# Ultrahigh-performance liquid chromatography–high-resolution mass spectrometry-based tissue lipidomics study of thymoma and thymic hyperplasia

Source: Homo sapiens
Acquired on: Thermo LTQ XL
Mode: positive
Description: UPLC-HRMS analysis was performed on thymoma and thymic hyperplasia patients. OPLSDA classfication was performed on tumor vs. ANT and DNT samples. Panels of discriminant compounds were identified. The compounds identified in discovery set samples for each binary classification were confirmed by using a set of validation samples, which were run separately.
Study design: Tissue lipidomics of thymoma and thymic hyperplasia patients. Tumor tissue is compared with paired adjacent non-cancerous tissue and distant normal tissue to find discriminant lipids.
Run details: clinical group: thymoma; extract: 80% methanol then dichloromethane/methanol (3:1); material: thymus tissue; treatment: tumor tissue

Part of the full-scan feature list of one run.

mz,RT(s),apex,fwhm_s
145.169,7,5.6e4,10
113.107,10,8.6e4,6
115.122,11,6.7e4,7
118.086,12,9.1e4,7
113.107,13,8.2e4,20
111.091,14,5.4e4,7
115.122,16,7.4e4,10
117.138,19,3.4e4,10
177.033,25,1.2e5,8
121.122,26,7.3e4,16
384.346,26,6.7e4,5
146.117,30,7.5e4,10
232.153,30,5.1e4,6
241.154,30,3.8e4,7
182.080,30,3.1e4,12
244.092,30,3.0e4,9
218.138,30,2.7e4,10
291.068,30,2.3e4,4
216.062,30,1.7e4,11
269.087,31,1.0e5,7
317.240,31,8.8e4,4
185.959,31,8.7e4,5
230.186,31,8.3e4,5
196.797,31,6.4e4,5
409.187,31,6.4e4,5
203.149,31,5.5e4,8
148.003,31,5.5e4,5
497.232,31,5.2e4,6
342.865,31,3.7e4,6
453.214,31,3.4e4,9
402.814,31,3.4e4,5
287.236,31,3.1e4,4
344.226,31,2.5e4,6
388.251,31,2.2e4,6
160.133,31,2.1e4,11
103.799,31,1.8e4,6
104.415,31,1.5e4,5
282.047,31,1.5e4,5
241.443,31,1.4e4,14
158.964,32,1.5e5,4
453.207,32,7.7e4,5
299.243,32,7.0e4,6
462.858,32,6.6e4,4
310.912,32,5.8e4,5
365.161,32,5.1e4,5
496.804,32,4.9e4,4
541.258,32,3.0e4,6
359.945,32,2.8e4,6
489.853,32,2.7e4,4
133.060,32,2.7e4,13
305.156,32,2.7e4,4
328.883,32,2.3e4,5
384.844,32,2.3e4,4
203.931,32,2.1e4,4
196.718,32,1.4e4,7
315.354,32,1.4e4,8
114.892,33,1.4e5,6
409.181,33,1.3e5,5
307.043,33,1.1e5,5
400.817,33,8.1e4,5
353.881,33,8.0e4,5
416.790,33,6.0e4,4
306.263,33,6.0e4,4
176.935,33,5.7e4,5
273.493,33,4.6e4,16
337.907,33,4.6e4,5
630.780,33,4.2e4,4
480.830,33,3.7e4,3
646.754,33,3.7e4,4
246.184,33,3.1e4,6
416.797,33,2.8e4,4
794.740,33,2.7e4,5
505.828,33,2.5e4,4
152.056,33,2.4e4,8
614.806,33,2.2e4,4
288.240,33,2.2e4,7
207.997,33,1.8e4,9
332.831,33,1.7e4,3
154.058,33,1.6e4,7
262.237,34,1.5e5,4
344.857,34,7.9e4,5
358.199,34,7.5e4,6
196.799,34,6.7e4,8
166.122,34,6.7e4,5
426.819,34,6.3e4,4
198.689,34,4.4e4,16
334.294,34,4.1e4,6
410.845,34,3.9e4,5
375.918,34,3.8e4,6
418.788,34,3.7e4,4
152.021,34,3.7e4,4
264.844,34,3.6e4,6
198.684,34,3.1e4,18
176.999,34,2.9e4,5
429.231,34,2.8e4,7
159.028,34,2.5e4,4
233.078,34,2.2e4,3
965.765,34,2.1e4,7
248.869,34,1.8e4,4
113.774,34,1.6e4,5
266.841,34,1.6e4,4
254.018,34,1.5e4,6
150.058,35,7.4e4,6
120.065,35,6.6e4,9
258.899,35,5.7e4,6
448.230,35,4.7e4,3
223.971,35,4.2e4,9
212.957,35,3.0e4,7
154.072,35,2.9e4,5
358.204,35,2.8e4,7
134.026,35,2.7e4,8
185.031,35,2.5e4,5
222.987,35,2.4e4,7
276.871,35,2.4e4,5
618.090,35,2.1e4,7
127.122,35,1.7e4,7
114.065,35,6.2e4,9
124.922,35,6.0e4,5
223.973,35,4.0e4,5
358.833,35,3.9e4,5
198.686,35,3.6e4,8
290.846,35,3.2e4,4
200.067,35,2.0e4,4
245.114,35,1.5e4,4
106.950,36,8.2e4,7
453.150,36,7.7e4,6
206.885,36,5.3e4,5
409.160,36,3.7e4,5
166.950,36,2.5e4,4
476.261,37,3.4e4,11
605.113,37,2.8e4,3
113.293,37,1.9e4,6
274.242,38,7.6e4,7
274.235,38,7.3e4,8
274.313,38,7.2e4,6
274.308,38,6.8e4,7
456.165,38,6.6e4,5
147.112,38,6.4e4,11
400.280,38,5.7e4,5
818.405,38,5.7e4,4
770.455,38,4.6e4,4
818.421,38,4.1e4,4
198.692,38,4.0e4,9
312.229,38,3.8e4,5
842.336,38,3.8e4,3
106.049,38,3.4e4,10
530.271,38,3.3e4,5
427.147,38,2.8e4,4
576.313,38,2.5e4,8
444.306,38,2.3e4,3
618.084,38,2.0e4,4
660.444,39,1.5e5,5
846.437,39,1.2e5,5
175.118,39,9.6e4,14
356.255,39,7.9e4,5
437.191,39,6.1e4,7
283.741,39,5.5e4,15
710.456,39,4.5e4,6
726.431,39,4.4e4,5
244.263,39,3.5e4,6
274.711,39,3.1e4,6
275.290,39,2.9e4,7
198.694,39,2.8e4,9
296.255,39,2.6e4,5
406.351,39,2.5e4,8
108.060,39,2.0e4,5
171.149,39,1.8e4,13
149.063,39,1.7e4,14
1142.266,39,1.5e4,10
706.343,39,1.5e4,9
1111.633,39,1.4e4,6
275.598,39,1.4e4,4
134.044,40,1.1e5,11
196.802,40,8.3e4,6
198.696,40,3.0e4,6
732.500,40,2.3e4,3
156.076,40,1.8e4,18
272.960,40,1.8e4,6
196.883,40,1.5e4,9
432.249,41,8.8e4,6
432.225,41,8.0e4,8
246.152,41,7.7e4,4
432.254,41,7.5e4,7
256.262,41,6.0e4,6
170.066,41,3.8e4,10
432.267,41,3.7e4,4
214.252,41,3.3e4,3
429.226,41,2.8e4,7
415.200,41,2.8e4,6
264.066,41,2.6e4,11
291.242,41,1.8e4,4
274.762,41,1.5e4,6
274.796,41,1.5e4,8
274.751,41,1.5e4,5
274.291,42,1.4e5,8
274.252,42,1.3e5,4
275.283,42,1.1e5,7
555.523,42,1.0e5,5
200.237,42,9.1e4,5
196.804,42,5.5e4,6
554.526,42,1.8e4,3
170.032,42,1.6e4,9
614.437,42,1.6e4,4
198.681,42,1.5e4,5
288.289,42,7.6e4,5
488.297,42,5.7e4,9
186.221,42,3.1e4,4
130.049,42,2.6e4,16
686.458,42,2.1e4,4
305.258,42,1.8e4,5
304.299,42,1.8e4,7
151.035,42,1.7e4,7
146.117,42,1.5e4,11
174.159,43,1.9e4,7
278.247,44,3.7e4,8
270.243,44,1.5e4,4
332.198,44,1.4e4,4
542.320,45,4.3e4,6
435.154,45,2.3e4,4
294.242,45,2.0e4,6
716.504,45,1.6e4,4
175.001,46,1.1e5,7
538.230,46,8.0e4,4
659.256,46,4.8e4,4
328.356,46,3.2e4,4
314.341,46,3.1e4,5
433.248,46,3.0e4,13
641.361,46,2.4e4,4
620.432,46,2.2e4,4
376.319,46,1.9e4,4
104.117,46,1.6e4,4
570.279,46,1.5e4,5
343.331,47,9.7e4,4
258.279,47,6.6e4,4
114.065,47,6.4e4,8
597.336,47,6.3e4,5
576.407,47,5.7e4,5
546.278,47,3.6e4,5
621.299,47,2.2e4,4
166.122,47,2.2e4,8
492.305,47,1.7e4,8
286.273,47,1.6e4,4
397.198,47,1.5e4,4
553.311,48,1.4e5,5
532.381,48,1.3e5,4
476.275,48,1.0e5,4
279.159,48,6.0e4,5
389.110,48,4.3e4,4
548.271,48,4.0e4,3
427.065,48,3.4e4,4
466.350,48,3.4e4,4
428.336,48,3.1e4,4
392.314,48,2.7e4,4
196.802,48,2.5e4,5
354.335,48,2.3e4,5
522.279,48,2.0e4,8
406.137,48,2.0e4,4
472.361,48,1.6e4,4
572.294,48,1.6e4,4
464.336,48,1.5e4,7
592.323,48,1.4e4,5
416.335,49,1.3e5,4
377.208,49,7.3e4,4
448.341,49,6.6e4,4
1069.619,49,5.8e4,4
1051.574,49,5.0e4,4
1001.557,49,3.7e4,3
566.319,49,2.8e4,4
1025.558,49,2.4e4,4
532.277,49,2.3e4,6
1065.532,49,2.0e4,4
578.200,49,2.0e4,4
766.527,49,1.6e4,4
372.309,49,1.6e4,4
440.356,49,1.5e4,4
606.291,49,1.5e4,4
449.286,49,1.4e4,4
558.293,50,1.2e5,8
1041.529,50,7.0e4,5
548.296,50,5.7e4,9
442.351,50,5.4e4,5
1053.589,50,4.6e4,5
640.343,50,2.9e4,6
1026.561,50,2.5e4,4
722.501,50,1.8e4,7
743.429,50,1.7e4,4
995.604,50,5.6e4,4
655.378,50,4.2e4,5
1063.667,50,4.1e4,4
634.449,50,3.5e4,5
198.691,50,3.4e4,13
678.475,50,2.8e4,6
699.404,50,2.6e4,4
1087.669,50,1.8e4,4
965.825,50,1.8e4,4
125.825,50,1.7e4,5
1049.578,50,1.6e4,4
503.311,51,8.6e4,9
288.199,51,7.5e4,5
567.326,51,7.0e4,4
1071.636,51,6.8e4,5
125.574,51,5.7e4,7
546.395,51,5.1e4,6
611.352,51,4.9e4,5
590.424,51,4.6e4,5
418.387,51,4.6e4,5
484.276,51,3.0e4,6
953.557,51,2.8e4,6
572.254,51,2.5e4,5
361.272,51,2.4e4,6
429.257,51,2.0e4,4
468.366,51,2.0e4,7
503.602,51,1.7e4,5
618.130,51,1.6e4,4
114.401,52,9.5e4,4
284.331,52,8.9e4,5
342.372,52,4.9e4,5
198.690,52,4.0e4,11
794.755,52,2.8e4,15
398.325,52,2.7e4,5
801.570,52,2.4e4,4
130.086,52,2.0e4,26
1067.544,52,1.7e4,6
550.287,52,1.6e4,5
1055.605,53,1.1e5,5
482.323,53,9.8e4,5
502.334,53,6.8e4,7
566.261,53,6.6e4,7
196.794,53,5.4e4,6
502.369,53,4.8e4,6
523.300,53,4.7e4,5
424.340,53,4.3e4,4
479.274,53,3.3e4,4
444.402,53,3.2e4,5
1039.667,53,2.8e4,9
484.283,53,2.6e4,8
1065.682,53,2.5e4,4
709.446,53,2.1e4,4
732.544,53,1.7e4,5
132.078,53,1.6e4,5
584.308,54,7.5e4,5
508.336,54,5.5e4,5
111.734,54,5.4e4,4
1073.649,54,5.1e4,6
550.442,54,3.2e4,6
634.370,54,3.1e4,4
665.421,54,2.8e4,4
1025.579,54,2.5e4,4
414.320,54,2.4e4,4
516.247,54,2.3e4,7
688.518,54,2.3e4,4
530.428,54,2.3e4,5
458.346,54,2.3e4,5
1091.699,54,1.4e4,4
542.263,55,6.6e4,6
556.439,55,5.7e4,5
1041.685,55,5.2e4,4
600.465,55,4.4e4,5
370.294,55,3.8e4,4
286.310,55,3.5e4,4
644.491,55,3.2e4,4
466.292,55,2.8e4,4
621.394,55,2.6e4,5
450.356,55,2.0e4,6
528.346,55,1.9e4,4
336.325,55,1.5e4,7
616.342,55,1.5e4,7
1057.622,56,1.1e5,6
1049.650,56,8.7e4,6
512.413,56,5.8e4,6
426.357,56,5.3e4,6
674.459,56,3.5e4,4
973.622,56,2.7e4,5
534.345,56,1.4e4,5
468.388,57,6.2e4,6
542.261,57,5.2e4,5
489.318,57,4.5e4,6
1075.667,57,4.2e4,6
955.574,57,3.1e4,10
957.601,57,2.4e4,7
1067.701,57,2.4e4,4
658.508,57,2.4e4,5
441.331,57,2.3e4,6
635.410,57,1.8e4,4
554.321,57,1.8e4,4
184.070,57,1.6e4,7
444.367,58,9.6e4,5
568.277,58,7.5e4,6
957.589,58,5.8e4,4
445.291,58,4.4e4,5
124.086,58,4.2e4,6
478.324,58,3.6e4,9
273.493,58,3.5e4,10
614.480,58,3.3e4,5
311.305,58,3.1e4,7
552.303,58,2.6e4,5
591.383,58,2.1e4,4
132.582,58,2.1e4,6
479.326,58,2.0e4,5
352.320,58,2.0e4,8
